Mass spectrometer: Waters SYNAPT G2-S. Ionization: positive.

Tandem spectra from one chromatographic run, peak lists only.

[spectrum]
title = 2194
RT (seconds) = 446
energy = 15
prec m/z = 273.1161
       m/e      Abund
   273.115       1000
    54.016        215
    55.017        204
    82.994        167
   235.079        167
   238.954        167
   118.993        161
   271.294        156
   101.021        151
    83.048        140
    84.101        134
   159.138        132
   266.200        113
   109.078        105
   191.094         91
    55.971         81
    85.092         80
   206.191         70
   246.877         65
    59.937         62
   155.013         62
   144.883         59

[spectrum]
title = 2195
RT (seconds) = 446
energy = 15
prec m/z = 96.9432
       m/e      Abund
    62.189       1000
    67.398        822
    71.749        673
    84.948        339

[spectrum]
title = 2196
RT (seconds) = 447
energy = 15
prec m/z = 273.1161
       m/e      Abund
   273.116       1000
   128.848        138
   191.906         99
   190.842         94
   232.823         82
    72.924         81
   128.911         64
   133.888         59
   173.877         52
   212.838         45
   168.985         37
   190.873         37
   215.259         35

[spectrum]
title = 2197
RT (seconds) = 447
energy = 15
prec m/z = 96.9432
       m/e      Abund
    80.961       1000

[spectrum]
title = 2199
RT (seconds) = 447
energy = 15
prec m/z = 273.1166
       m/e      Abund
   273.115       1000
   155.889        207
    67.090        199
   140.187        158
   251.726        149
    68.094        104
    54.994        100
   146.894         98
   257.837         98
   263.759         98
    90.068         86
    74.036         84
   268.840         81
   190.085         77
   241.099         77
    79.039         71
    80.972         70
   130.137         64
   139.996         61
    87.120         60
   242.124         60
   152.844         52

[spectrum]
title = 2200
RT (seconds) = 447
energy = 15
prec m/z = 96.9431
       m/e      Abund
    66.160       1000

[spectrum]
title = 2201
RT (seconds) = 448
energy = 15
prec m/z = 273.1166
       m/e      Abund
   273.117       1000
   221.942         65
   169.033         61
   151.073         58
   170.039         58
   221.978         47
   172.826         40
   161.806         34
   176.010         29
   241.262         29
   166.959         27
   190.946         27
   192.908         27
   252.089         27
   206.237         25
   217.819         25

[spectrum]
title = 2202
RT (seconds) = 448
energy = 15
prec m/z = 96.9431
       m/e      Abund
    85.488       1000
    52.675        319

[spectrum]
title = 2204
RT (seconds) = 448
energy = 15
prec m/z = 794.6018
       m/e      Abund
   612.309       1000
   727.228        684
   791.429        681
   792.601        603
   748.395        563
   679.468        561
   129.078        533
   774.120        521
   788.984        511
   784.756        506
   777.277        479
   773.277        465
   779.809        465
   735.192        447
   582.466        397
   782.776        387
   698.808        375
   758.404        373
   700.223        357
    54.984        341
   120.056        340
    84.066        331

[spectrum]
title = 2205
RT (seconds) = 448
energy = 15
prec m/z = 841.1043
       m/e      Abund
   841.106       1000
   836.599        722
   831.826        433
   839.037        406
   823.769        391
   826.930        371
   783.953        361
   819.628        333
   833.340        332
   824.354        316
   838.914        301
   816.862        295
   781.346        290
   820.152        276
   825.788        254
   821.738        253
   716.290        245
   831.466        233
   759.126        212
   782.748        200
   833.501        197
   773.835        195

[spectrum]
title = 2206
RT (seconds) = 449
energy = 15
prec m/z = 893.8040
       m/e      Abund
   893.808       1000
   861.811        794
   891.200        701
   891.949        577
   890.236        575
   871.510        561
   824.347        535
   717.304        520
   740.171        508
   883.937        503
   809.036        501
   876.197        446
   879.175        420
   865.420        409
   877.115        408
   889.136        392
   879.499        389
   891.771        378
   879.678        377
   890.548        369
   891.614        360
   892.178        343

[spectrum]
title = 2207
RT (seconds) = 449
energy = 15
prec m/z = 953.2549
       m/e      Abund
   953.253       1000
   951.114        599
   933.389        545
   949.397        533
   951.533        511
   951.276        499
   932.452        492
   932.816        490
   951.068        487
   851.302        477
   948.031        456
   862.681        434
   939.245        431
   875.602        429
   928.742        424
   852.540        413
   949.102        407
   796.164        391
   950.193        381
   921.515        379
   950.241        375
   338.915        360

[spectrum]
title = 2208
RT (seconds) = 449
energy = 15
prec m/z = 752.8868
       m/e      Abund
   129.078       1000
   651.022        783
   745.408        692
    84.065        675
   725.338        649
   733.479        584
   714.019        576
   706.117        516
   666.235        476
   746.140        465
   618.310        462
   700.943        417
   591.823        408
   744.434        403
   717.033        394
   723.179        374
   513.576        370
   729.070        369
   672.899        363
   716.765        360
   254.995        346
   717.298        340

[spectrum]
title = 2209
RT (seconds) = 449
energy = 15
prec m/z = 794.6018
       m/e      Abund
   784.227       1000
   129.079        953
   792.546        953
   783.102        819
   792.649        794
   717.285        719
   234.081        707
   646.318        677
   631.782        638
    86.080        589
   794.597        567
   758.881        556
   745.606        542
   731.247        529
   685.971        512
   733.578        510
   724.098        501
   714.830        498
   660.778        486
   628.578        469
   120.058        467
   678.232        460

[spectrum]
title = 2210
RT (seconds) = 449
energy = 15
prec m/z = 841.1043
       m/e      Abund
   129.079       1000
   839.167        893
   810.906        880
   823.377        791
   829.822        738
   669.995        669
   839.547        617
   773.828        588
   833.358        571
   798.642        531
   839.048        521
   593.904        518
   819.875        507
   830.340        482
   631.285        478
   797.530        476
   821.826        461
   837.990        459
   717.285        441
   760.258        431
   839.108        409
   825.292        402

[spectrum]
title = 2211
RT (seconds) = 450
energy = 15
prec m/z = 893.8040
       m/e      Abund
   889.130       1000
   893.809        643
   890.524        631
   888.023        542
   871.305        541
   882.731        498
   882.314        472
   774.325        467
   891.336        458
   717.796        445
   870.755        441
   824.339        436
   891.684        404
   881.527        400
   826.208        370
   891.569        368
   888.381        366
   557.670        362
   891.699        343
   891.367        342
   891.490        339
   885.829        336

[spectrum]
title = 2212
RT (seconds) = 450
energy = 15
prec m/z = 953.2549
       m/e      Abund
   953.257       1000
   946.171        584
   951.499        579
   951.314        531
   940.524        507
   941.866        499
   935.157        496
   949.353        393
   936.788        389
   943.013        378
   931.458        348
   941.771        345
   914.049        338
   129.078        337
   520.058        316
   853.242        316
   921.042        306
   950.052        305
   949.504        287
   930.333        284
   944.187        284
   945.214        284

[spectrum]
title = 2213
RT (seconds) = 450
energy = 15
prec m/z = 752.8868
       m/e      Abund
   129.078       1000
   717.296        918
   550.226        855
   717.796        652
   724.807        479
   662.021        443
   698.936        416
   120.059        401
   640.000        388
   721.473        388
   696.963        384
   678.020        376
   746.027        363
   700.670        357
   631.787        350
   718.235        319
   686.167        316
   676.595        297
    84.065        295
   729.973        291
   685.760        287
   742.449        281

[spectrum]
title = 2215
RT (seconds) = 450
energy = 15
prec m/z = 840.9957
       m/e      Abund
   840.997       1000
   810.842        888
   806.471        617
   791.333        609
   717.294        548
   778.677        547
   725.121        546
   796.818        498
    84.065        477
   830.680        475
   820.414        473
   717.799        456
   839.032        455
   831.644        439
   821.134        437
   838.246        435
   790.881        430
   771.653        427
   824.348        423
   129.078        392
   699.263        385
    86.080        381

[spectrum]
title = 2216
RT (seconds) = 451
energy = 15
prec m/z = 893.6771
       m/e      Abund
   893.684       1000
   129.079        562
   801.747        463
   890.433        438
   890.133        429
    86.081        410
   827.590        406
   773.831        401
   801.409        365
   631.289        351
   850.520        327
   886.695        311
    84.065        310
   717.303        304
   890.335        300
   892.117        287
   888.897        281
   880.930        276
   870.868        272
   887.167        259
   880.582        246
   891.775        245

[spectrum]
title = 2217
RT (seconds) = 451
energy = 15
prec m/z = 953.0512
       m/e      Abund
   950.924       1000
   953.046        476
   941.987        442
   933.947        433
   940.457        395
   951.332        381
   717.296        380
   905.386        373
   932.811        363
   824.342        318
   948.944        306
   949.833        302
   129.079        299
   945.179        292
   120.059        286
   943.597        281
   702.555        275
   824.846        269
   932.578        268
   941.963        267
   942.187        251
   911.424        247

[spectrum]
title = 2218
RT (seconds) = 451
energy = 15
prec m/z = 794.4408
       m/e      Abund
   750.406       1000
   783.145        922
   717.294        910
   129.078        908
    84.066        743
   791.534        709
   120.059        708
    86.081        702
   697.243        583
   789.042        507
   790.277        498
   792.152        481
   726.141        474
   781.745        465
   737.266        442
   777.919        428
   776.152        421
   789.069        419
   772.722        403
   566.752        401
   665.873        400
   651.098        396

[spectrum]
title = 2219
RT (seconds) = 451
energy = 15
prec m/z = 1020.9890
       m/e      Abund
  1020.997       1000
  1004.750        844
  1018.841        676
  1005.193        670
  1009.053        654
  1000.474        520
  1015.645        505
   993.893        381
  1004.572        345
   933.805        345
  1007.382        318
  1015.673        302
  1014.704        294
   909.835        280
  1007.818        273
   969.592        268
   717.796        261
   985.525        254
  1014.422        251
  1012.888        249
   995.752        245

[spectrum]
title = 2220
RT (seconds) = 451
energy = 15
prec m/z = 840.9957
       m/e      Abund
   839.231       1000
   129.078        974
   824.343        950
   839.105        899
   717.299        810
   840.990        803
   838.101        723
   699.265        693
   839.287        570
   759.205        525
   836.839        522
   589.116        518
   824.850        517
   120.058        517
    84.065        470
    86.081        459
   797.151        452
   756.787        442
   631.795        437
   717.796        412
   838.914        411
   660.772        397

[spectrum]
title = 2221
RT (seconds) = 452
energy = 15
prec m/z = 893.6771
       m/e      Abund
   893.683       1000
   824.849        608
   891.738        486
   717.806        443
   891.306        426
   881.668        402
   824.339        393
   882.891        385
   717.300        367
   891.548        361
   880.620        356
   889.308        352
   881.374        311
   870.700        309
   883.671        302
   890.068        300
   882.606        291
   874.765        291
   889.097        289
   889.526        287
   877.440        284

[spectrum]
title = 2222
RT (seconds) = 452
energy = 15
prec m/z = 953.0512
       m/e      Abund
   953.057       1000
   951.056        383
   951.205        370
   717.294        314
   950.973        309
   824.342        307
   937.537        276
   774.327        273
   932.895        256
   129.079        252
   895.304        234
   941.651        234
   940.735        234
   942.595        232
   951.407        213
   947.898        212

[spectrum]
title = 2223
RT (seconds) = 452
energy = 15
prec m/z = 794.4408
       m/e      Abund
   129.078       1000
    84.066        590
   773.813        572
    86.081        563
   717.299        558
   792.715        512
   791.925        468
   120.059        457
   524.702        404
   780.908        395
   779.067        393
   593.566        388
   136.051        380
   764.549        378
   699.251        378
    84.028        362
   792.673        346
   782.512        338
   765.132        324
   713.368        321
   772.891        321
   781.154        319

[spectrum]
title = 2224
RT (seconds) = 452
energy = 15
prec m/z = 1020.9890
       m/e      Abund
  1020.995       1000
  1020.974        978
  1019.363        448
   824.843        441
   925.273        389
  1007.429        387
   962.978        346
   983.103        339
  1013.979        332
   873.384        326
   717.800        303
   987.593        285
  1010.336        271
  1015.477        269
  1007.714        263
  1011.180        262
  1015.638        261
  1013.749        257
  1019.133        255

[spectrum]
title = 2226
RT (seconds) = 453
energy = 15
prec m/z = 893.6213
       m/e      Abund
   717.299       1000
   753.474        926
   881.756        870
   763.294        796
   824.343        765
   824.848        759
   879.434        718
   891.695        686
   861.924        674
    86.081        671
   872.791        665
   891.485        652
   631.288        603
   877.938        600
   857.931        596
   129.079        595
   860.268        585
   855.058        574
   890.368        571
   881.699        566
   780.634        518
   841.809        512

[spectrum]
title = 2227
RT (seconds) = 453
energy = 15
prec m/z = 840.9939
       m/e      Abund
   824.846       1000
   129.078        979
   156.039        824
   120.060        732
   717.297        723
   824.343        663
    84.065        604
    86.082        575
   839.179        559
   698.934        557
   574.757        510
   717.799        491
   773.825        481
   837.623        449
   825.342        437
   839.220        434
   829.154        420
   187.109        392
   831.052        387
   665.254        370
   798.850        363
   798.657        362

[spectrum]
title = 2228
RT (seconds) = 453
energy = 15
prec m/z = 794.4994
       m/e      Abund
   129.078       1000
   784.112        600
    86.081        508
   717.296        475
   120.059        472
   717.796        456
   631.288        401
   784.271        363
   715.005        339
   791.387        335
   767.350        334
   699.267        320
   631.792        319
   575.264        305
   790.165        305
   792.669        294
   659.917        288
   765.724        286
   136.051        279
   779.187        277
    84.029        261
   685.036        261

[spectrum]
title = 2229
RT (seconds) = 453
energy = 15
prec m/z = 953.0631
       m/e      Abund
   953.052       1000
   717.294        874
   950.801        790
   824.846        703
   931.754        622
   129.078        546
   824.344        525
   940.393        489
   950.073        463
   890.351        460
   927.048        407
   950.929        378
   939.119        377
   941.461        370
   949.985        366
   950.403        366
   927.253        364
   932.753        360
   930.679        356
   941.859        341
   947.071        331
   757.263        331

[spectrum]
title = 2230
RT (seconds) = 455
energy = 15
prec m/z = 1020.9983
       m/e      Abund
   998.576       1000
  1018.940        855
  1000.354        810
  1009.289        792
   717.935        783
  1014.547        777
   824.493        770
  1017.184        765
   999.397        745
  1005.068        680
   986.688        608
   948.022        601
  1016.154        574
  1010.284        566
   825.504        558
   989.368        540

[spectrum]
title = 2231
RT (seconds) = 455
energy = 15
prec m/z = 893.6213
       m/e      Abund
   891.912       1000
   824.495        861
   824.997        845
   717.937        815
   866.214        786
   891.532        779
   129.103        778
    86.096        747
    84.082        720
   888.315        713
   891.837        652
   717.433        645
   774.471        574
   891.280        521
   881.972        441
   631.411        419
   891.454        418
   891.715        416
   885.604        407
   120.082        402
   882.517        397
   870.393        396

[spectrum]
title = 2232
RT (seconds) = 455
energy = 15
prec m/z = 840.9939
       m/e      Abund
   129.102       1000
   717.931        795
   837.963        795
   824.993        742
   699.394        691
    86.098        666
   699.725        589
   120.081        572
   802.313        540
   824.492        537
    84.081        533
   631.411        515
   825.480        505
   717.431        503
   828.765        487
   574.867        476
   800.164        466
   829.383        462
   832.709        458
   699.063        457
   825.774        427
   820.742        425

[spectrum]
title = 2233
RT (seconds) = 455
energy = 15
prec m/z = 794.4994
       m/e      Abund
   129.102       1000
   717.931        987
   717.433        891
   699.390        782
    86.097        775
    84.081        760
   773.972        753
   790.860        644
   713.387        602
   776.716        558
   782.175        520
   730.830        510
   550.001        504
   717.413        499
   136.075        497
   621.692        495
   791.166        465
   792.195        459
   594.017        455
   791.854        444
   791.724        443
   781.182        440

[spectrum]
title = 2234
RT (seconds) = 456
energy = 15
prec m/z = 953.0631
       m/e      Abund
   824.493       1000
   949.716        794
   717.933        653
   825.000        643
   948.916        622
   901.939        591
   129.101        584
   949.477        531
   942.430        494
   950.599        455
   948.348        437
   824.512        428
   949.112        427
   949.446        424
   717.428        414
   934.618        410
   698.808        405
   931.563        400
   939.887        400
   120.081        393
   912.406        389
   941.142        376

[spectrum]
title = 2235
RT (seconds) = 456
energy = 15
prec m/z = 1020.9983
       m/e      Abund
   824.504       1000
  1007.745        960
   129.103        905
  1007.383        763
   995.614        759
   810.294        567
  1018.162        561
   997.549        550
   825.005        534
  1017.617        528
   988.377        522
   995.151        516
   885.204        507
   717.434        505
  1001.014        504
  1019.099        498
   996.830        485
  1010.453        470
  1016.037        452
  1018.111        450
   990.238        447
  1005.809        432

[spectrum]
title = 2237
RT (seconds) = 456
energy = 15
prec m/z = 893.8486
       m/e      Abund
   824.495       1000
   893.838        966
   717.430        959
   891.469        908
   129.102        735
   824.996        688
   876.376        658
   854.883        655
   886.913        640
   854.489        610
   882.030        607
   883.218        593
   844.024        592
   772.112        578
   717.931        569
   886.453        565
   891.883        565
   800.199        563
   839.525        562
   120.082        549
    84.081        494
   891.709        479

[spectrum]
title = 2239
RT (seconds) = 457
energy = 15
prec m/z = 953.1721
       m/e      Abund
   951.303       1000
   825.005        933
   717.432        840
   129.102        741
   951.166        682
    86.097        661
   631.408        660
   928.884        649
   950.896        615
   912.581        570
   824.500        533
   949.355        488
   948.870        486
   929.983        474
   945.411        473
   947.821        445

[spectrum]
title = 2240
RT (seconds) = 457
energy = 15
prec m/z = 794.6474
       m/e      Abund
   129.102       1000
    84.081        896
   120.081        833
   717.934        629
    86.097        618
   717.433        616
   792.690        593
   549.999        576
   735.674        520
   774.475        506
   631.408        500
    84.045        499
   737.316        496
   699.642        494
   627.700        461
   787.275        455
   693.717        454
   575.362        422
   790.860        410
   700.059        395
   771.928        395
   136.076        393

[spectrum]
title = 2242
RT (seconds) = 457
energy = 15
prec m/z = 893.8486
       m/e      Abund
   893.844       1000
   129.102        770
   824.498        638
   853.465        585
   717.430        565
   886.398        503
   133.013        502
   881.967        495
   882.727        474
   843.583        470
   790.630        468
   891.786        447
   631.406        440
   574.869        439
   888.776        434
   884.066        405
   631.912        375
   824.996        373
   717.932        371
   891.727        360
   891.910        351
    84.080        344

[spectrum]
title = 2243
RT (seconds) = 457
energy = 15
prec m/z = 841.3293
       m/e      Abund
   129.103       1000
   717.432        830
    84.081        629
   837.619        598
    86.097        511
   839.134        501
   120.081        481
   766.818        474
   824.970        467
   834.017        434
   699.396        406
   717.934        367
   774.474        364
   824.495        361
   839.507        358
   631.412        357
   827.895        356
   762.780        355
   803.819        340
   811.309        332
   839.273        328
   838.460        320

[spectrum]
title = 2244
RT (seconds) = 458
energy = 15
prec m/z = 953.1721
       m/e      Abund
   951.535       1000
   953.169        765
   941.897        576
   950.294        565
   949.063        510
   940.143        468
   824.997        462
   941.500        441
   942.173        425
   890.515        417
   129.103        402
   941.692        400
   939.563        395
   942.220        388
   932.994        384
   951.573        362
   949.877        349
   945.095        347
   951.457        341
   942.873        330
   890.022        315
   949.928        307

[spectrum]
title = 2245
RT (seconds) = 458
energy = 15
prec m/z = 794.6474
       m/e      Abund
   129.103       1000
   764.359        859
    84.081        815
   717.433        810
   120.080        720
   792.749        688
   784.986        635
   790.302        584
   642.140        532
   783.970        513
   792.327        490
   136.078        477
    86.097        458
   736.505        449
   717.936        441
   783.542        428
   693.391        392
   699.059        388
   792.812        374
    84.045        363
   784.486        358
   685.380        345

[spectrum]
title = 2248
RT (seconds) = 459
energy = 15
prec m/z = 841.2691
       m/e      Abund
   824.995       1000
   824.501        956
   129.103        943
   757.270        809
   717.433        704
   837.217        695
   823.666        635
   839.741        537
   768.434        523
   836.706        482
    84.080        473
   342.133        446
   796.393        444
   815.073        437
   788.929        431
   836.900        424
   776.192        405
   120.080        396
   699.060        393
   815.309        390
   729.738        389
   836.799        389

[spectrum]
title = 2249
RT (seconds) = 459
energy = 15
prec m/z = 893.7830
       m/e      Abund
   824.494       1000
   129.102        976
    92.898        771
   891.777        736
   825.005        669
   717.435        669
   891.851        664
   717.932        601
    84.081        569
   884.899        549
   892.016        522
    86.096        512
   893.779        511
   867.177        484
   575.364        448
   883.411        448
   869.518        442
   891.467        442
   631.407        440
   883.470        440
   876.928        436
   846.144        425

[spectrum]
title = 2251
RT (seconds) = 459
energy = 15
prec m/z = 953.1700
       m/e      Abund
   824.486       1000
   824.993        940
   915.017        916
   574.864        826
   949.598        782
   951.448        742
   941.035        683
   129.103        666
   946.877        664
   950.770        644
   951.247        638
   104.054        606
   927.527        602
   933.063        596
   916.236        571
   926.791        561
    86.096        559
   884.990        558
   948.144        545
   948.879        527
   717.426        519
   950.154        490

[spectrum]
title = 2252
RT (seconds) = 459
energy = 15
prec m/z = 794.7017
       m/e      Abund
   792.804       1000
   129.102        735
   717.936        650
   771.803        638
    86.096        636
   737.603        620
    84.081        602
   792.746        589
   136.076        567
   711.544        517
   776.169        495
   120.081        479
   713.910        474
   776.129        464
   783.842        426
   789.237        425
   791.177        393
   717.425        353
   792.864        345
   717.441        342
   792.137        335
   720.152        330

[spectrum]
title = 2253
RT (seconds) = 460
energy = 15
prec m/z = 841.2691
       m/e      Abund
   129.102       1000
    84.080        716
   812.867        578
   120.081        561
   830.260        550
   824.998        530
   832.555        517
   574.867        482
   828.925        413
   839.266        409
   794.020        365
   824.509        361
   782.331        359
   717.428        354
   549.998        350
   835.498        346
   831.482        344
   839.506        338
   768.163        335
   838.441        335
   838.963        330
   699.062        323

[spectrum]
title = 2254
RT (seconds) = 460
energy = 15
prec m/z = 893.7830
       m/e      Abund
   893.776       1000
   859.345        528
   717.428        477
   881.025        442
   891.896        430
   825.002        410
   892.046        372
   129.102        368
   891.046        366
   888.229        339
   824.490        337
    84.081        324
   887.519        311
   886.625        297
   885.339        296
   881.159        289
    86.097        283
   824.779        267
   773.972        265
   882.023        263
   892.114        262
   574.864        260

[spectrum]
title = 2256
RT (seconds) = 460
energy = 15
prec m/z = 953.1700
       m/e      Abund
   824.492       1000
   717.930        725
   944.019        680
   950.036        668
   129.103        641
   951.406        624
   951.650        610
   948.653        603
   943.910        597
   950.903        595
   717.438        590
   940.573        579
   942.428        569
    84.082        550
   938.836        518
   921.519        515
   926.565        511
   950.857        511
   946.566        503
   951.604        495
   927.661        476
   901.263        473

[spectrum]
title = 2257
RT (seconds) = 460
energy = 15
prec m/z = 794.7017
       m/e      Abund
   784.963       1000
   781.028        900
   129.103        875
   717.428        802
   745.617        748
   766.762        680
   791.654        657
   781.084        648
   790.682        641
   120.080        622
   784.931        590
   672.481        583
   136.076        567
   699.398        562
   792.768        560
   702.603        558
   792.172        529
   769.919        509
   714.985        484
   788.218        475
   750.877        463
   791.111        457

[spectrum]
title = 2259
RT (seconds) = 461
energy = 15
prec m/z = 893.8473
       m/e      Abund
   869.577       1000
   893.842        920
   830.772        903
   855.388        889
   851.295        829
   836.527        729
   891.783        694
   872.063        638
   129.102        632
   858.183        616
   816.291        612
   786.260        581
   758.575        559
   890.650        538
   815.915        534
   844.460        521
   874.596        519
   813.595        501
   806.720        484
   879.508        436
   880.174        433
   883.565        419

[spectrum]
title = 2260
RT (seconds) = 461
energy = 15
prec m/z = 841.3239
       m/e      Abund
   825.011       1000
    84.081        916
   129.103        805
    86.096        757
   822.283        752
   698.140        703
   778.102        701
   839.195        655
   837.121        632
   820.429        602
   826.677        595
   828.112        592
   717.433        583
   786.998        552
   717.936        530
   831.315        512
   810.027        491
   839.710        489
   825.627        488
   832.736        485
   838.209        485
   120.080        475

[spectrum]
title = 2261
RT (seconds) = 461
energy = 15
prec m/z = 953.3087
       m/e      Abund
   541.562       1000
   953.301        926
   941.440        858
   129.102        752
   824.997        735
   951.705        718
   941.764        664
   717.431        656
   951.599        636
   824.503        603
   947.776        595
   631.914        586
   930.638        577
   951.281        569
   919.232        555
   880.738        538
   949.383        524
   934.509        494
   951.651        492
   951.072        485
   941.357        483
   808.783        478

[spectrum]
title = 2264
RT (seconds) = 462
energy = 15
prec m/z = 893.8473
       m/e      Abund
   892.343       1000
   893.834        893
   839.463        620
   875.781        583
   129.102        571
   871.772        547
   873.341        511
    84.081        502
   889.099        493
   717.925        484
   882.636        478
   872.573        474
   867.612        449
   857.781        438
   891.904        437
   886.872        420
   891.130        419
   863.223        417
   774.479        405
   717.433        403
   884.481        391
   824.490        390

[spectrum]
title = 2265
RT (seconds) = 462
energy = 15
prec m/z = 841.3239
       m/e      Abund
   835.554       1000
   834.417        843
    84.080        720
   780.835        596
   120.080        548
   813.808        515
   838.150        466
   824.494        459
   838.504        422
    86.097        391
   834.440        375
   129.103        370
   717.928        361
   834.019        358
   824.998        354
   784.528        345
   815.394        343
   136.078        323
   834.498        321
   718.389        317
   831.908        315
   720.210        312

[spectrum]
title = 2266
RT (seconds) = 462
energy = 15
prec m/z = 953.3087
       m/e      Abund
   953.302       1000
   932.829        619
   941.008        459
   949.951        431
   948.459        398
   835.636        381
   941.096        377
   883.021        376
   842.071        374
   773.975        339
   943.506        325
   939.685        322
   951.638        319
   940.142        318
   847.257        309
   917.597        308
   939.850        305
   940.009        299
   774.471        298
   941.963        298
   942.286        295
   945.956        293

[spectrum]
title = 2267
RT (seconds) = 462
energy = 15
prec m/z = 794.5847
       m/e      Abund
   750.901       1000
   129.102        968
   717.430        841
   792.976        811
   786.914        704
   791.964        693
   772.792        621
   699.396        614
   774.473        566
   550.333        564
   781.805        561
   717.932        551
   762.414        537
   790.542        532
   136.075        528
   778.982        463
    84.081        450
    86.097        424
   574.863        411
   775.946        385
   715.958        382
   772.669        381

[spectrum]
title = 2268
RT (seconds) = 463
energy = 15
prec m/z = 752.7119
       m/e      Abund
   129.102       1000
   699.710        947
   715.197        715
   667.245        644
   717.428        637
    84.080        611
   717.932        604
    86.096        583
   597.848        576
   693.053        527
   727.274        522
   120.081        517
   662.529        508
   672.565        490
   574.866        440
    84.044        426
   750.511        394
   611.158        390
   605.430        368
   110.072        367
   589.945        365
   738.711        349

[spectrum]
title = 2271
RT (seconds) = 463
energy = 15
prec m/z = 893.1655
       m/e      Abund
   129.103       1000
   881.091        841
   862.782        801
   878.952        782
   885.426        768
   863.958        749
   855.697        701
   868.415        618
   890.258        604
   120.080        595
   802.950        594
   717.931        586
   890.861        585
   860.014        562
   881.969        518
   883.786        497
   888.651        451
   863.427        439
   839.564        438
   880.902        438
   875.801        433
   876.378        431

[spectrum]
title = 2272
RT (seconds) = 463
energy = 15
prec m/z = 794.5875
       m/e      Abund
   129.103       1000
    86.097        998
    84.082        722
   136.076        716
   794.593        632
   719.009        582
   760.331        560
   717.425        548
   781.600        474
   689.485        469
   744.835        462
   791.633        462
   665.443        431
   756.375        423
   651.754        417
   766.784        417
   772.927        413
   622.053        396
   779.765        388
   110.071        381
   120.081        376
   136.098        372
